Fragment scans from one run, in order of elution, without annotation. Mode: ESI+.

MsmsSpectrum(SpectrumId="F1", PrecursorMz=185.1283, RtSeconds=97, mass=np.array([185.1298,169.0614,157.1338,156.1027,151.0546,141.1104,140.1062,129.0727,114.9572,112.1090,86.0953]), I=np.array([1.00,0.05,0.14,0.09,0.08,0.05,0.16,0.06,0.08,0.13,0.08]))

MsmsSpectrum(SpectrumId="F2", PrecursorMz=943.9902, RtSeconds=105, mass=np.array([943.9844,941.4720,856.4066,711.0837,707.1115,699.0937,698.5464,695.0730,651.0204,586.8718,560.1155,513.4369,435.3082,433.0404,410.9571,408.9978,401.1879,385.1481,384.1286,307.9486,266.0921,219.1295]), I=np.array([1.00,0.09,0.06,0.07,0.07,0.07,0.10,0.06,0.08,0.08,0.09,0.13,0.09,0.06,0.08,0.06,0.08,0.08,0.09,0.06,0.09,0.07]))

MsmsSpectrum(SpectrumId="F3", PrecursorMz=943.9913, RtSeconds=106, mass=np.array([943.9911,837.2889,790.2631,622.5881,595.5826,585.0938,568.9657,562.9338,513.4946,501.1783,485.1796,469.8444,462.3264,461.8917,397.1558,309.9702,292.1135,277.0895,271.1122,224.0281,190.0560,151.0860]), I=np.array([1.00,0.07,0.07,0.07,0.08,0.10,0.08,0.07,0.07,0.07,0.08,0.09,0.13,0.09,0.08,0.07,0.07,0.11,0.09,0.07,0.07,0.09]))

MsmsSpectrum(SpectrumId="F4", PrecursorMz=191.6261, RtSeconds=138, mass=np.array([179.1404,178.1312,173.0691,167.9826,166.0629,149.0568,138.0679,133.0656,126.0788,111.1059,111.0747,110.0716,94.0529,93.0438,87.1023,86.0953]), I=np.array([0.04,0.04,0.07,0.08,0.13,0.06,0.16,0.07,0.07,0.03,0.07,1.00,0.08,0.11,0.05,0.83]))

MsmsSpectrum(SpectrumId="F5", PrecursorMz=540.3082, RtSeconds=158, mass=np.array([418.2378,417.7400,409.2454,391.2325,316.1848,308.1957,294.1808,228.1342,216.1437,215.1396,211.1451,201.1409,200.1403,195.1133,183.1486,183.1133,167.1169,155.1177,141.1011,126.0562,120.0797,86.0960]), I=np.array([0.06,0.13,0.06,0.05,0.07,0.07,0.05,0.15,0.10,1.00,0.08,0.05,0.54,0.05,0.11,0.09,0.05,0.09,0.08,0.05,0.05,0.19]))

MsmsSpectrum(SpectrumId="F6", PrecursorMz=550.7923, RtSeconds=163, mass=np.array([399.2021,366.2222,365.2186,360.1917,337.2236,263.1397,252.1333,245.1283,240.1699,235.1438,231.1168,230.1136,217.1339,213.0871,183.1494,155.0815,136.0752,133.0607,127.0857,120.0805,116.0719,86.0964]), I=np.array([0.03,0.03,0.19,0.04,0.12,0.08,0.04,0.09,0.03,0.16,0.11,1.00,0.12,0.09,0.08,0.15,0.27,0.05,0.05,0.04,0.03,0.03]))

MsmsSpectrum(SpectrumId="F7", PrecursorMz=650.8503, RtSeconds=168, mass=np.array([610.3351,609.3344,594.3232,463.2516,365.2161,337.2245,300.1918,252.1355,245.1300,244.1301,231.1150,230.1140,217.1347,213.0850,201.1233,183.1502,173.1289,155.0818,136.0752,133.0603,120.0795,86.0955]), I=np.array([0.05,0.09,0.10,0.04,0.08,0.06,0.22,0.06,0.07,0.05,0.13,1.00,0.12,0.08,0.19,0.12,0.22,0.13,0.13,0.04,0.08,0.10]))

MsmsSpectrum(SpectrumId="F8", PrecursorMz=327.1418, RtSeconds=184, mass=np.array([327.1414,325.1988,325.1718,325.1419,310.2231,307.0860,298.1735,291.1745,285.1218,271.0395,261.9808,257.0322,236.1582,223.0967,210.0727,185.1567,166.0779,162.0289,137.1129,120.0766,114.0687,103.0405]), I=np.array([1.00,0.06,0.06,0.07,0.05,0.05,0.05,0.06,0.06,0.05,0.08,0.07,0.08,0.16,0.07,0.04,0.06,0.05,0.09,0.11,0.05,0.05]))

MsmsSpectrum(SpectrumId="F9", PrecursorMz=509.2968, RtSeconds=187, mass=np.array([425.2304,414.3051,400.2217,394.2281,392.2119,326.2164,282.1503,281.1465,268.1375,229.1537,222.0807,211.1437,208.1198,198.0837,163.0812,137.9944,116.0757,107.0677,105.0375,93.0591,86.0948,83.0519]), I=np.array([0.11,0.10,0.10,0.22,0.13,0.10,0.31,1.00,0.10,0.19,0.09,0.16,0.11,0.09,0.09,0.10,0.10,0.12,0.11,0.09,0.08,0.09]))

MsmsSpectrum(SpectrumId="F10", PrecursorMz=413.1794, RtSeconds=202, mass=np.array([413.1777,411.1964,371.1706,371.1159,356.6653,353.2305,321.0260,309.1319,299.1125,294.1239,293.2114,262.1035,254.1219,220.1420,213.0741,209.0925,203.0757,182.0760,174.9860,154.0669,117.9948,86.0921]), I=np.array([1.00,0.07,0.07,0.08,0.07,0.07,0.09,0.31,0.27,0.06,0.06,0.09,0.13,0.06,0.20,0.06,0.10,0.08,0.07,0.11,0.08,0.08]))

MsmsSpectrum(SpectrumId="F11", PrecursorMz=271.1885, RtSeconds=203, mass=np.array([271.1877,256.2642,255.1609,230.0421,229.1115,215.0575,195.1444,173.0135,171.0800,161.1075,143.0754,137.0854,106.0896,102.0909,88.0758]), I=np.array([1.00,0.47,0.49,0.08,0.07,0.13,0.27,0.15,0.21,0.11,0.10,0.17,0.31,0.06,0.17]))

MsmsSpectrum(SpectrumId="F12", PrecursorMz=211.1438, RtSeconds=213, mass=np.array([211.1465,197.1239,183.1523,183.1006,181.1278,179.0664,168.1406,144.0015,138.1238,126.0866,121.0671,116.9874,114.0927,112.0689,98.0597,87.0974,86.0972,84.9612]), I=np.array([1.00,0.03,0.07,0.04,0.02,0.05,0.04,0.03,0.02,0.04,0.03,0.02,0.02,0.03,0.04,0.03,0.18,0.02]))

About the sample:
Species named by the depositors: Homo sapiens
Instrument: maXis
Preparation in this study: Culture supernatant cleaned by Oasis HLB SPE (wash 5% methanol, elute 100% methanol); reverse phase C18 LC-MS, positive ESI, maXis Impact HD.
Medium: reinforced clostridial medium
Material: culture supernatant
Setting: aerobic
Extract: SPE, 100% methanol elution
Method: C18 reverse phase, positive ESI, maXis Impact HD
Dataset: HMP cultures full set
Tags: bacteria, cultures, gut
MassIVE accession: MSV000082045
